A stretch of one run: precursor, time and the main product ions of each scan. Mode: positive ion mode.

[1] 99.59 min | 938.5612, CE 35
strong (>30%): 903.532
medium (5-30%): 417.288 471.435 557.687 739.381 885.474 902.851 919.572 920.851
weak (<5%): 453.426 575.510 867.636

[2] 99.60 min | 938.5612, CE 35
strong (>30%): 903.398
medium (5-30%): 739.431 885.605
weak (<5%): 575.549

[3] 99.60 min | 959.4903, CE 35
strong (>30%): 795.451
medium (5-30%): 471.296 527.380

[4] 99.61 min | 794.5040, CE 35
strong (>30%): 463.526 482.369 498.237 561.795 578.375 613.359 633.615 671.592 733.656 749.884 775.782 776.828
medium (5-30%): 446.656 530.475 663.764 684.383 745.470 758.090

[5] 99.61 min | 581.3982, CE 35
strong (>30%): 413.464 563.609
medium (5-30%): 247.218 261.296 269.281 299.263 311.359 335.301 373.292 395.328 421.420 463.487 479.431 481.508 505.424 523.487 539.314 562.710

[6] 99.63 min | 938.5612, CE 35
strong (>30%): 903.570
medium (5-30%): 417.245 471.181 575.419 721.475 739.439 885.320 902.923 919.767 920.566
weak (<5%): 557.672

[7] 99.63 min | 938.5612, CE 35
strong (>30%): 903.430
medium (5-30%): 739.492 885.504
weak (<5%): 575.473 721.508

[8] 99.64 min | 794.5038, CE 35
strong (>30%): 495.440 527.443 613.622 705.759 735.859 775.549
medium (5-30%): 313.175 483.432 487.190 519.610 523.451 531.855 549.700 717.793 733.342 747.861 776.719 777.959

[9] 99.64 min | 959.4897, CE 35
strong (>30%): 795.561
medium (5-30%): 471.337 527.370
weak (<5%): 940.615

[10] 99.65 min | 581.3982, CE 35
strong (>30%): 563.564
medium (5-30%): 209.059 247.223 269.167 275.333 299.282 311.217 341.253 363.239 395.397 413.362 463.318 481.507 505.429 521.510 523.430 539.450 562.574

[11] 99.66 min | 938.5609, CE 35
strong (>30%): 903.444
medium (5-30%): 575.515 721.492 739.509 885.279
weak (<5%): 417.368

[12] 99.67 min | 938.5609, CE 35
strong (>30%): 903.440
medium (5-30%): 739.467 885.605
weak (<5%): 471.465 575.503

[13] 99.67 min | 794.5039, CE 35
strong (>30%): 613.551
medium (5-30%): 355.312 468.480 510.346 511.374 532.925 569.433 575.546 661.634 663.639 682.783 725.855 737.674 750.680 766.631 775.193 775.910 777.835

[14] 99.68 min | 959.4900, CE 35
strong (>30%): 795.465
medium (5-30%): 471.364 527.314

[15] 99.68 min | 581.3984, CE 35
strong (>30%): 413.426 563.408
medium (5-30%): 247.187 269.207 299.201 311.213 333.349 335.301 341.147 355.386 373.259 395.350 463.488 481.359 505.546 521.511 523.422 539.514

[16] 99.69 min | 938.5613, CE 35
strong (>30%): 903.509
medium (5-30%): 417.294 575.488 739.408 885.351
weak (<5%): 557.601

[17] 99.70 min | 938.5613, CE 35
strong (>30%): 903.435
medium (5-30%): 739.495 885.440

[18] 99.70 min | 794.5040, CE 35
strong (>30%): 613.619 776.322
medium (5-30%): 330.125 349.227 500.472 501.726 511.358 551.351 568.539 569.584 576.330 589.800 601.638 607.457 720.740 736.507 762.638 777.218

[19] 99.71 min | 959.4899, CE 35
strong (>30%): 795.514
medium (5-30%): 471.227 527.342

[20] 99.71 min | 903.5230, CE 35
strong (>30%): 471.418 496.484 575.606 739.518
medium (5-30%): 419.394 453.356 497.572 539.339 557.435 635.567 703.562 715.658 721.523 858.757 867.421 884.892 885.750
weak (<5%): 669.843

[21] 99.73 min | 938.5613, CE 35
strong (>30%): 903.558
medium (5-30%): 471.419 575.681 721.622 739.540 885.583 902.918 920.766
weak (<5%): 837.721

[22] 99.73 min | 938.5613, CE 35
strong (>30%): 903.425
medium (5-30%): 739.441 885.649
weak (<5%): 471.422 721.492

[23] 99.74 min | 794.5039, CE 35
strong (>30%): 613.433
medium (5-30%): 309.198 321.655 491.378 513.494 565.257 604.339 614.111 645.438 660.486 664.743 693.542 720.453 736.560 741.653 750.874 775.615 776.678

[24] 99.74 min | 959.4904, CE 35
strong (>30%): 795.686
medium (5-30%): 471.188 527.351 795.054 940.754
weak (<5%): 913.999

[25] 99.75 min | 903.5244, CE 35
strong (>30%): 471.422 496.480 575.557
medium (5-30%): 325.384 419.379 453.300 495.860 497.672 557.527 635.530 703.404 721.451 739.456 857.155 867.491 884.441 885.863
weak (<5%): 775.453

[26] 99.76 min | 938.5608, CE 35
strong (>30%): 903.498
medium (5-30%): 417.284 471.350 557.632 575.412 721.458 739.451 885.300 919.738
weak (<5%): 920.700

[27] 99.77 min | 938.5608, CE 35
strong (>30%): 903.418
medium (5-30%): 721.545 739.399 885.565

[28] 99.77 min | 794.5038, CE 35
strong (>30%): 613.458 776.467
medium (5-30%): 345.357 379.208 461.534 526.599 529.524 535.643 559.579 567.784 623.024 659.687 717.520 719.569 733.574 737.746 750.911 766.744

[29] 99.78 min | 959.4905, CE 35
strong (>30%): 795.533
medium (5-30%): 471.243 527.314 940.777 941.716

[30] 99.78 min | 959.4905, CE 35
strong (>30%): 795.458 796.561
medium (5-30%): 471.297 527.274 941.689
weak (<5%): 528.283

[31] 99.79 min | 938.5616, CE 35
strong (>30%): 903.478
medium (5-30%): 471.459 703.483 721.410 739.433 885.431 902.831 919.620

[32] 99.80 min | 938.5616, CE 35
strong (>30%): 903.424
medium (5-30%): 739.605 885.492
weak (<5%): 721.604

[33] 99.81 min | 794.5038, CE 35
strong (>30%): 613.588
medium (5-30%): 481.349 494.962 526.235 552.315 557.037 569.610 570.283 600.807 649.962 668.530 684.681 703.763 733.469 736.495 775.349 776.813 777.926

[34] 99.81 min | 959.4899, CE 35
strong (>30%): 795.552
medium (5-30%): 471.308 527.271

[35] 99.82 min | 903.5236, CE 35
strong (>30%): 471.434 496.532 557.574 575.614
medium (5-30%): 419.305 453.362 497.487 635.399 675.043 686.002 703.523 721.353 739.530 857.881 867.724 875.295 884.787 885.695

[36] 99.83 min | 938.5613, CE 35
strong (>30%): 903.397
medium (5-30%): 417.090 431.164 575.458 721.661 739.386 885.346 919.674 920.596
weak (<5%): 435.198

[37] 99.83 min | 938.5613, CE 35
strong (>30%): 903.478
medium (5-30%): 721.523 739.463 885.434

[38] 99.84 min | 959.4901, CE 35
strong (>30%): 795.487
medium (5-30%): 471.247 527.403
weak (<5%): 797.869 940.531

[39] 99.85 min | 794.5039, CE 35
strong (>30%): 613.539 776.443
medium (5-30%): 410.368 425.502 498.053 511.603 538.685 563.910 579.517 593.309 733.779 740.812
weak (<5%): 468.567 482.750 749.860 751.505 759.817

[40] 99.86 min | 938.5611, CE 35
strong (>30%): 903.466
medium (5-30%): 417.136 471.303 575.545 739.608 867.592 885.592 919.493
weak (<5%): 418.371 557.469 884.239

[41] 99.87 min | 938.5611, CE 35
strong (>30%): 903.419
medium (5-30%): 739.604 885.589
weak (<5%): 471.430 721.470

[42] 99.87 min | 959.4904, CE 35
strong (>30%): 795.444
medium (5-30%): 471.231 527.344 941.455

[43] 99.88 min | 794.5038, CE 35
strong (>30%): 613.549 775.636
medium (5-30%): 511.768 521.433 594.323 597.753 608.826 629.721 631.643 659.769 718.593 733.594 736.581 737.864 749.797 774.821 776.639 792.537

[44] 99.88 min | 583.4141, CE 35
strong (>30%): 377.300 490.408 491.486 564.441 565.488
medium (5-30%): 167.130 221.194 233.138 261.220 311.354 317.376 349.348 351.380 363.396 375.444 395.091 443.391 547.596

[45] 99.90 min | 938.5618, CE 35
strong (>30%): 903.407
medium (5-30%): 417.145 739.394 885.486 919.609 920.455
weak (<5%): 875.780

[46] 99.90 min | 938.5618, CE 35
strong (>30%): 903.378
medium (5-30%): 739.441 885.628
weak (<5%): 575.590 721.395

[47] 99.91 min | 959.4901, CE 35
strong (>30%): 795.582
medium (5-30%): 471.187 527.258
weak (<5%): 940.316

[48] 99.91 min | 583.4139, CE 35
strong (>30%): 377.258 490.478 491.465 565.507
medium (5-30%): 167.175 221.138 223.211 233.022 235.244 311.296 351.305 363.391 375.436 395.345 401.327 443.239 547.637 564.586

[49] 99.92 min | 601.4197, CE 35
strong (>30%): 234.151 363.303 582.519 583.489
medium (5-30%): 197.140 209.234 219.196 223.225 299.230 362.384 377.445 378.435 539.511 556.896 557.576 558.490 572.433 585.531

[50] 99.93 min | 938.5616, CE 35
strong (>30%): 903.467
medium (5-30%): 431.414 471.413 721.465 739.423 885.492 902.253 919.057 919.767 920.610
weak (<5%): 417.004 661.453

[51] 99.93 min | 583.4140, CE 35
strong (>30%): 377.362 490.449 491.473 564.876 565.517
medium (5-30%): 167.067 209.042 233.044 299.312 311.257 345.355 351.324 363.329 365.260 375.129 395.292 425.347 429.388

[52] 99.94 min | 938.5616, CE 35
strong (>30%): 903.393
medium (5-30%): 721.497 739.522 885.660
weak (<5%): 471.312

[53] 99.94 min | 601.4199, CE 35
strong (>30%): 234.167 363.289 557.470 582.454
medium (5-30%): 209.208 219.122 233.230 299.355 362.278 378.386 379.318 465.454 539.432 564.504 567.442 572.544 583.487 585.480

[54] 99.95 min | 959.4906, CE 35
strong (>30%): 795.576
medium (5-30%): 471.254 527.256 940.703

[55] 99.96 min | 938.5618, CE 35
strong (>30%): 471.421 739.459 885.443 903.153 903.774
medium (5-30%): 417.078 431.289 575.654 703.532 721.450 775.711 806.439 849.820 867.750 893.664 901.574 919.748 920.617

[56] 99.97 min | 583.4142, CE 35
strong (>30%): 377.442 490.503 491.475 565.490
medium (5-30%): 167.136 209.186 221.154 233.227 259.179 311.211 349.352 351.338 363.182 375.398 429.325 443.397 547.378 564.488

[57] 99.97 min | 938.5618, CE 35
strong (>30%): 903.392
medium (5-30%): 471.445 721.552 739.484 885.608
weak (<5%): 575.528

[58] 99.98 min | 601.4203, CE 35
strong (>30%): 209.162 223.177 234.149 363.291 557.395 582.503 583.555 585.501
medium (5-30%): 219.222 233.091 289.069 299.240 345.361 362.267 379.365 465.364 539.464 558.408

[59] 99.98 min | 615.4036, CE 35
strong (>30%): 557.559 597.494
medium (5-30%): 261.172 275.317 287.343 299.214 311.260 361.307 389.046 407.455 415.254 417.324 429.314 447.259 555.668 571.329 579.409 596.474

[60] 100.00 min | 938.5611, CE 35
strong (>30%): 903.571
medium (5-30%): 417.214 418.201 453.436 575.360 612.735 653.600 657.766 684.466 703.091 721.274 739.369 885.129 893.398 902.897 919.131 919.843 920.795

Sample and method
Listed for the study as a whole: Petroselinum crispum, blank sample
Acquired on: LTQ-FT (Thermo Fisher Scientific)
Sample: tissue: shoot; organism: Petroselinum crispum; treatment: cultivation shelf grown; cultivar: Paramount
Project: LC-MS analysis of parsley
